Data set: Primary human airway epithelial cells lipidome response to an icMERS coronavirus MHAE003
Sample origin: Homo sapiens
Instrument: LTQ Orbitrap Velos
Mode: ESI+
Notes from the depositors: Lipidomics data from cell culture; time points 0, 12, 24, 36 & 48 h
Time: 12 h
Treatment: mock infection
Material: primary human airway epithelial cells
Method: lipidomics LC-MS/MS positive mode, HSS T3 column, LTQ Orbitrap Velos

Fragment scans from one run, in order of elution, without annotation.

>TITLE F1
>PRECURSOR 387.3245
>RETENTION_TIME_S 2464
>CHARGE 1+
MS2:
173.1088 (8)
201.2023 (100)
201.9147 (5)
219.1930 (10)
331.3438 (4)

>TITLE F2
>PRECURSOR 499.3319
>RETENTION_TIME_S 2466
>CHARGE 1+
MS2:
387.2082 (12)
443.2705 (100)
499.3334 (17)

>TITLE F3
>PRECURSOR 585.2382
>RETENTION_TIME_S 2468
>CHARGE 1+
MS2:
211.2068 (18)
340.1003 (11)
475.4394 (3)
529.5394 (5)
566.7619 (10)
568.2290 (100)

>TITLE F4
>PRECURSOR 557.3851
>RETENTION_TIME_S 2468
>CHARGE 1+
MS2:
95.0854 (4)
109.1013 (5)
133.0858 (4)
135.0803 (5)
185.9409 (3)
198.1314 (3)
254.0034 (3)
295.1461 (20)
322.1906 (3)
322.2166 (3)
331.1359 (5)
351.3253 (3)
362.3430 (4)
363.1711 (7)
380.9924 (4)
389.1865 (9)
389.6924 (3)
403.2074 (5)
414.3949 (4)
427.3593 (4)
445.2494 (100)
501.3124 (74)
538.5500 (5)

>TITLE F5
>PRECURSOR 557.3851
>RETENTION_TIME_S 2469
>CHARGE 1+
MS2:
299.3641 (2)
371.3686 (4)
419.4956 (3)
435.6540 (2)
475.4483 (5)
481.7769 (2)
483.5649 (3)
494.6539 (4)
496.7538 (2)
497.6859 (5)
499.5561 (5)
500.5806 (9)
501.4811 (100)
502.3234 (2)
512.5556 (3)
513.5369 (3)
521.7265 (4)
522.6135 (2)
523.5309 (3)
525.7021 (4)
538.6841 (16)
539.5986 (44)
540.6281 (13)
549.2236 (2)

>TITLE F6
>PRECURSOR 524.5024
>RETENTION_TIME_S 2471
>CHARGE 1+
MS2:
95.0853 (6)
97.0648 (5)
99.0914 (7)
104.1066 (6)
108.0445 (9)
123.1167 (9)
140.1086 (4)
140.1444 (6)
158.9595 (4)
184.0734 (8)
219.0384 (4)
268.2980 (8)
296.3312 (10)
335.0010 (4)
359.3506 (4)
420.1792 (4)
451.1737 (4)
470.2121 (4)
506.9614 (7)
524.5029 (100)

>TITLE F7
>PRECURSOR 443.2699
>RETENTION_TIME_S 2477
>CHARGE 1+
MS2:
331.3124 (3)
387.3991 (100)
388.2168 (3)

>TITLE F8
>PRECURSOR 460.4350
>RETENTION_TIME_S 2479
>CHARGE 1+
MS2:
111.1143 (3)
113.0666 (23)
127.1360 (2)
131.0778 (100)
132.1537 (3)
136.0914 (3)
141.0153 (2)
149.1233 (2)
155.1872 (3)
173.1914 (2)
191.2230 (4)
362.3760 (2)
397.4203 (3)
400.4749 (3)
403.4092 (4)
404.4030 (14)
414.5057 (3)
415.4270 (6)
425.5175 (3)
442.5359 (33)
443.5065 (14)

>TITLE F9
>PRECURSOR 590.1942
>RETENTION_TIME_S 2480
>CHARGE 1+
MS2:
308.3770 (12)
309.2784 (3)
354.6554 (3)
459.7264 (4)
473.5302 (5)
490.9297 (4)
501.8210 (6)
504.5410 (4)
505.7280 (8)
515.6685 (4)
527.6989 (7)
529.8064 (15)
530.7437 (13)
531.7034 (13)
532.5870 (12)
533.6363 (13)
534.8724 (5)
545.6710 (8)
546.7621 (9)
553.6593 (6)
554.7690 (4)
558.8032 (10)
561.8738 (4)
571.7156 (62)
572.7225 (86)
573.5804 (100)
574.2363 (5)
581.8602 (4)

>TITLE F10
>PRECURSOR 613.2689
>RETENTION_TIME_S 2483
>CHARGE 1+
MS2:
284.3010 (7)
355.2990 (21)
356.2435 (62)
357.2026 (78)
358.2195 (67)
391.4182 (7)
488.6586 (77)
528.0827 (9)
528.8037 (9)
529.7338 (7)
538.7952 (10)
539.5776 (11)
549.8283 (9)
552.5948 (7)
553.6940 (17)
554.8785 (7)
555.6487 (18)
556.8463 (14)
557.6047 (30)
567.7767 (15)
568.6846 (12)
571.6480 (7)
577.8100 (10)
580.3391 (13)
583.8232 (10)
594.7181 (56)
595.6465 (100)
596.4172 (18)

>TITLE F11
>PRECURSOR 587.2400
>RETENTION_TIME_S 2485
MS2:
340.2186 (4)
342.2208 (10)
456.6674 (2)
470.3836 (3)
471.6823 (2)
489.7401 (3)
495.8091 (3)
499.5867 (3)
500.7473 (4)
526.8988 (5)
527.6533 (5)
529.6150 (5)
531.6385 (5)
533.6172 (4)
551.7378 (5)
569.0138 (23)
570.1633 (100)
570.9854 (2)
571.9962 (4)

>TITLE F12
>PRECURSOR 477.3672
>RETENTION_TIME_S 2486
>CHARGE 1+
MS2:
109.1200 (15)
191.2001 (16)
193.2375 (20)
207.1453 (10)
281.2704 (15)
363.7110 (11)
375.6721 (17)
389.7027 (16)
393.4643 (20)
401.6526 (16)
421.5125 (100)
430.6611 (14)
431.6755 (35)
435.6792 (24)
442.5397 (11)
445.6827 (21)
447.6532 (14)
448.6584 (11)
460.3930 (73)
469.0323 (11)
